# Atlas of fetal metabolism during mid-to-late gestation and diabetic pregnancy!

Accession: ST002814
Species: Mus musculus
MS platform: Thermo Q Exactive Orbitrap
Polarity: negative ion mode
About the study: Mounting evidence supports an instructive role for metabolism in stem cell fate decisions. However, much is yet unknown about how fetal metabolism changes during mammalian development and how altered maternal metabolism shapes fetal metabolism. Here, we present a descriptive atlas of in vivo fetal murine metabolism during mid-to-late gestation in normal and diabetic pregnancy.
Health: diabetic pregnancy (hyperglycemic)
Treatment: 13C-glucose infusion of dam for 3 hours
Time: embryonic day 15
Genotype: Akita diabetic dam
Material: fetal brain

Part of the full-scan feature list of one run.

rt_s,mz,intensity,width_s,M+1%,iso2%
481,267.071,5.3e4,24,-,-
481,177.039,5.2e4,30,-,-
481,241.215,2.5e4,24,-,-
484,334.123,2.5e5,18,-,-
484,357.104,1.8e5,15,-,-
484,217.081,1.4e5,21,-,-
484,132.023,1.3e5,15,-,-
484,182.954,8.2e4,79,-,-
484,133.025,7.7e4,21,-,-
484,382.097,6.8e4,18,-,-
484,357.152,6.1e4,15,-,-
484,272.052,6.0e4,18,-,-
484,645.210,4.9e4,12,-,-
484,462.146,4.0e4,12,-,-
484,177.046,3.4e4,18,-,-
484,144.010,1.9e4,18,-,-
487,174.069,2.1e5,24,-,-
487,173.977,1.9e5,15,-,-
487,142.049,1.2e5,27,-,-
487,301.063,8.8e4,18,-,-
487,182.937,8.0e4,15,-,-
487,182.969,6.2e4,44,-,-
487,343.073,4.6e4,12,-,-
487,205.158,2.6e4,56,-,-
487,392.094,2.5e4,12,-,-
490,304.076,1.9e5,25,11,-
490,132.012,1.7e5,22,-,-
490,132.023,1.2e5,22,-,-
490,174.026,1.2e5,21,-,-
490,329.058,1.1e5,12,-,-
490,154.010,1.0e5,22,-,-
490,287.048,9.8e4,12,-,-
490,196.020,7.8e4,19,-,-
490,397.127,7.6e4,28,-,-
490,247.037,7.3e4,25,-,-
490,283.096,6.7e4,25,-,-
490,243.097,5.3e4,19,-,-
490,148.042,4.2e4,25,-,-
490,132.068,4.0e4,19,-,-
490,94.989,2.1e4,18,-,-
493,324.048,1.2e5,22,-,-
493,159.028,1.0e5,22,-,-
493,182.987,9.5e4,113,-,-
493,161.519,7.5e4,19,-,-
493,620.133,7.5e4,12,-,-
493,486.058,7.2e4,19,-,-
493,354.070,5.8e4,16,-,-
493,306.047,5.5e4,12,-,-
493,191.045,5.3e4,28,-,-
493,662.143,4.9e4,12,-,-
493,251.039,4.5e4,25,-,-
493,318.057,4.0e4,12,-,-
493,319.076,3.8e4,22,-,-
493,670.161,3.2e4,12,-,-
493,299.053,2.9e4,25,-,-
493,171.027,2.8e4,15,-,-
493,343.115,2.3e4,12,-,-
493,129.033,2.0e4,22,-,-
493,246.960,1.7e4,44,-,-
496,428.023,2.3e5,31,12,-
496,274.103,2.0e5,22,-,-
496,273.036,1.7e5,38,-,-
496,558.060,1.3e5,22,-,-
496,162.021,1.2e5,19,-,-
496,162.039,1.2e5,25,-,-
496,308.096,1.1e5,19,23,-
496,206.011,8.8e4,15,-,-
496,182.970,7.7e4,113,-,-
496,549.096,5.6e4,15,-,-
496,349.062,4.4e4,12,-,-
496,256.021,3.9e4,12,-,-
496,144.028,2.9e4,31,-,-
496,433.083,2.9e4,12,-,-
499,343.017,1.9e5,12,-,-
499,203.065,9.3e4,25,-,-
499,341.106,7.1e4,28,-,-
499,409.040,6.5e4,15,-,-
499,366.041,6.1e4,15,-,-
499,248.982,5.8e4,12,-,-
499,206.065,5.6e4,19,-,-
499,192.986,5.2e4,15,-,-
499,194.010,4.9e4,19,-,-
499,260.021,4.5e4,25,-,-
499,220.081,4.4e4,15,-,-
499,337.039,4.0e4,15,-,-
499,391.030,2.9e4,12,-,-
499,294.991,2.7e4,15,-,-
499,94.990,2.6e4,50,-,-
499,91.038,2.5e4,59,-,-
499,261.148,1.9e4,53,-,-
503,291.010,2.2e5,19,-,-
503,273.000,2.0e5,15,-,-
503,324.976,9.5e4,25,-,-
503,450.062,9.1e4,16,-,-
503,427.050,7.2e4,19,-,-
503,698.130,5.8e4,12,-,-
503,488.044,5.3e4,13,-,-
503,468.072,5.3e4,16,-,-
503,150.972,4.3e4,22,-,-
503,332.036,4.3e4,19,-,-
